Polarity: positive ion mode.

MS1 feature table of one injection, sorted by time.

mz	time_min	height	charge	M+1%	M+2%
374.100	2.37	5.3e1	-	-	-
215.134	2.37	5.3e1	-	-	-
314.184	2.37	2.6e1	-	-	-
275.099	2.37	1.8e1	-	-	-
243.043	2.38	3.3e1	-	-	-
281.110	2.44	3.2e1	-	-	-
158.957	2.45	6.5e1	-	-	-
138.055	2.46	2.2e1	-	-	-
443.145	2.48	2.5e1	-	-	-
348.173	2.49	2.2e1	-	-	-
338.090	2.49	5.4e1	-	-	-
247.959	2.51	6.0e1	-	-	-
243.981	2.51	3.9e1	-	-	-
116.068	2.51	2.1e1	-	-	-
279.095	2.52	7.4e1	-	-	-
219.961	2.52	7.1e1	-	-	-
376.168	2.52	2.4e1	-	-	-
149.056	2.55	6.5e1	-	-	-
103.053	2.55	5.6e1	-	-	-
452.158	2.56	6.3e1	-	-	-
179.065	2.59	7.1e1	-	-	-
128.948	2.59	3.5e1	-	-	-
130.965	2.59	3.5e1	-	-	-
215.132	2.59	1.8e1	-	-	-
288.188	2.60	2.6e1	-	-	-
338.095	2.60	7.8e1	-	-	-
158.959	2.60	7.3e1	-	-	-
332.174	2.62	4.1e1	-	-	-
169.045	2.64	4.7e1	-	-	-
252.069	2.64	4.4e1	-	-	-
369.992	2.66	6.3e1	1	32	-
155.027	2.66	3.1e1	-	-	-
217.101	2.66	4.3e1	-	-	-
157.130	2.66	2.6e1	-	-	-
258.067	2.71	2.3e1	-	-	-
130.961	2.71	3.8e1	-	-	-
422.147	2.72	6.0e1	-	-	-
132.098	2.72	2.1e1	-	-	-
331.200	2.73	2.5e1	-	-	-
279.129	2.74	6.7e1	-	-	-
173.124	2.74	4.3e1	-	-	-
141.957	2.74	3.7e1	-	-	-
186.952	2.74	3.0e1	-	-	-
290.172	2.75	3.2e1	-	-	-
243.129	2.78	5.2e1	-	-	-
143.113	2.78	2.6e1	-	-	-
274.173	2.79	4.1e1	-	-	-
422.153	2.79	4.1e1	-	-	-
128.951	2.79	3.6e1	-	-	-
157.129	2.79	2.1e1	-	-	-
132.100	2.86	4.7e1	-	-	-
157.130	2.86	1.9e1	-	-	-
143.115	2.88	1.9e1	-	-	-
363.158	2.90	3.4e1	-	-	-
335.104	2.93	6.1e1	-	-	-
111.015	2.93	2.3e1	-	-	-
135.098	2.94	3.7e1	-	-	-
130.964	2.96	4.0e1	-	-	-
229.149	2.98	5.3e1	-	-	-
136.059	3.04	3.8e1	-	-	-
373.227	3.04	3.2e1	-	-	-
302.202	3.05	4.8e1	-	-	-
141.954	3.05	3.5e1	-	-	-
186.951	3.05	2.9e1	-	-	-
206.040	3.08	3.8e1	-	-	-
113.961	3.09	5.3e1	-	-	-
254.123	3.09	2.0e1	-	-	-
253.113	3.10	8.0e1	-	-	-
757.167	3.12	4.5e1	-	-	-
135.099	3.12	2.3e1	-	-	-
157.082	3.13	7.7e1	-	-	-
128.952	3.15	3.7e1	-	-	-
141.957	3.15	3.1e1	-	-	-
130.963	3.16	4.2e1	-	-	-
116.066	3.16	2.2e1	-	-	-
263.141	3.20	5.5e1	-	-	-
141.955	3.21	2.7e1	-	-	-
192.062	3.21	2.2e1	-	-	-
231.051	3.21	1.9e1	-	-	-
595.179	3.21	1.8e1	-	-	-
295.160	3.24	6.1e1	-	-	-
743.191	3.24	4.7e1	-	-	-
389.229	3.24	2.2e1	-	-	-
267.128	3.25	7.9e1	-	-	-
302.113	3.25	2.4e1	-	-	-
237.116	3.26	8.4e1	-	-	-
166.079	3.26	2.7e1	-	-	-
158.957	3.29	7.8e1	1	16	-
727.190	3.29	5.7e1	-	-	-
420.133	3.30	3.6e1	-	-	-
338.079	3.31	6.9e1	-	-	-
946.227	3.31	2.1e1	-	-	-
383.088	3.31	2.7e1	-	-	-
171.060	3.32	3.8e1	-	-	-
533.150	3.33	2.3e1	-	-	-
169.047	3.33	2.0e1	-	-	-
757.186	3.35	8.2e1	-	-	-
222.111	3.36	3.0e1	-	-	-
263.136	3.37	4.1e1	-	-	-
459.178	3.37	2.4e1	-	-	-
